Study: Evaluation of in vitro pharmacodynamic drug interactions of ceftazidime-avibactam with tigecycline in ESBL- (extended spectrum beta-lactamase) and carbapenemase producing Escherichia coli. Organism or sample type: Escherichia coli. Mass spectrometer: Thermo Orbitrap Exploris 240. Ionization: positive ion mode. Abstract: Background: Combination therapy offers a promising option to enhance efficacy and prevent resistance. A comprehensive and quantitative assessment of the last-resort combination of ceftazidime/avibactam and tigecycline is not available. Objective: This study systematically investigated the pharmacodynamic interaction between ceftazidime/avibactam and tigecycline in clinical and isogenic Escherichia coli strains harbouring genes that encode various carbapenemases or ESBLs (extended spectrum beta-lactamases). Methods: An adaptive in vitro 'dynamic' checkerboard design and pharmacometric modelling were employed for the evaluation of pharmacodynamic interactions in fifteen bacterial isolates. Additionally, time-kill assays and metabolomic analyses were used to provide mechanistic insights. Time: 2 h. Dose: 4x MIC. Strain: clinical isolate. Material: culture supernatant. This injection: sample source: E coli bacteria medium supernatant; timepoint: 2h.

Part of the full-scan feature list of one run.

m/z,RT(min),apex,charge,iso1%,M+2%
630.315,5.97,8.9e5,1,35,-
217.097,5.97,8.3e5,-,-,-
312.132,5.97,7.4e5,-,-,-
114.091,5.97,6.4e5,-,-,-
61.010,5.97,6.4e5,-,-,-
427.255,5.97,5.2e5,-,-,-
150.054,5.97,5.2e5,-,-,-
152.054,5.98,4.4e6,-,-,-
76.076,5.98,2.0e6,-,-,-
273.155,5.98,8.0e5,-,-,-
395.169,5.98,6.3e5,-,-,-
213.160,5.98,5.5e5,-,-,-
156.072,6.00,3.9e6,-,-,-
131.118,6.00,2.9e6,-,-,-
643.347,6.00,9.4e5,1,29,-
150.053,6.00,8.1e5,-,-,-
623.342,6.00,5.1e5,-,-,-
471.281,6.01,5.6e6,-,-,-
357.213,6.01,5.4e6,1,15,-
578.321,6.01,3.0e6,1,34,-
397.244,6.01,2.4e6,1,23,-
543.313,6.01,1.8e6,1,26,-
248.110,6.01,1.3e6,-,-,-
247.101,6.01,1.1e6,-,-,-
344.145,6.01,9.3e5,-,-,-
603.316,6.01,9.1e5,-,-,-
681.384,6.01,9.1e5,1,36,-
706.379,6.01,8.1e5,1,41,-
471.292,6.03,2.3e6,1,27,-
355.161,6.03,8.8e5,-,-,-
376.153,6.03,6.4e5,-,-,-
358.161,6.04,1.6e6,1,14,-
248.107,6.04,1.6e6,-,-,-
139.119,6.04,7.2e5,-,-,-
61.778,6.04,6.0e5,-,-,-
66.253,6.04,5.5e5,-,-,-
173.128,6.06,6.6e6,1,8,-
372.156,6.06,6.6e6,1,16,4
721.322,6.06,3.1e6,1,32,-
511.287,6.06,3.0e6,1,24,-
61.011,6.06,2.2e6,-,-,-
737.296,6.06,1.1e6,1,37,-
606.316,6.06,7.7e5,1,20,-
74.060,6.06,7.7e5,-,-,-
150.065,6.06,5.2e5,-,-,-
552.251,6.07,6.0e6,1,24,8
655.314,6.07,3.0e6,1,35,9
575.321,6.07,1.9e6,1,28,-
150.061,6.07,1.8e6,-,-,-
129.102,6.07,1.1e6,-,-,-
628.300,6.07,1.0e6,1,45,-
150.034,6.07,6.2e5,-,-,-
445.265,6.07,5.2e5,-,-,-
677.296,6.09,2.1e6,1,36,-
532.279,6.09,1.7e6,1,24,-
472.284,6.09,1.4e6,1,27,-
157.097,6.09,1.1e6,-,-,-
611.288,6.09,1.0e6,-,-,-
151.055,6.09,9.1e5,-,-,-
150.083,6.09,6.4e5,-,-,-
72.079,6.09,5.9e5,-,-,-
424.218,6.09,5.9e5,-,-,-
401.185,6.09,5.7e5,-,-,-
693.270,6.09,5.6e5,-,-,-
224.139,6.09,5.5e5,-,-,-
727.368,6.09,5.2e5,-,-,-
591.316,6.10,6.6e6,1,25,-
520.279,6.10,4.4e6,1,30,5
344.104,6.10,4.4e6,1,14,8
378.202,6.10,3.9e6,1,22,-
328.130,6.10,2.1e6,1,19,-
265.154,6.10,1.8e6,1,18,-
138.048,6.10,1.4e6,-,-,-
138.055,6.10,1.4e6,-,-,-
531.295,6.10,1.1e6,1,22,-
316.198,6.10,1.1e6,-,-,-
109.063,6.10,7.2e5,-,-,-
508.279,6.10,6.1e5,-,-,-
673.298,6.10,5.2e5,-,-,-
549.243,6.10,5.1e5,-,-,-
416.158,6.10,5.1e5,-,-,-
330.202,6.12,4.1e6,1,15,-
134.035,6.12,3.2e6,-,-,-
61.011,6.12,2.6e6,-,-,-
151.057,6.12,2.1e6,-,-,-
657.324,6.12,1.7e6,-,-,-
251.114,6.12,1.3e6,-,-,-
400.186,6.12,1.2e6,-,-,-
613.298,6.12,1.1e6,-,-,-
527.193,6.12,5.8e5,-,-,-
102.055,6.13,4.0e6,1,5,-
135.027,6.13,2.8e6,-,-,-
667.376,6.13,1.3e6,1,31,-
615.370,6.13,9.5e5,-,-,-
87.026,6.13,8.8e5,-,-,-
663.370,6.13,8.8e5,1,37,-
519.255,6.13,8.4e5,1,38,-
226.082,6.13,7.1e5,-,-,-
352.020,6.13,6.1e5,-,-,-
308.158,6.15,5.1e6,1,15,-
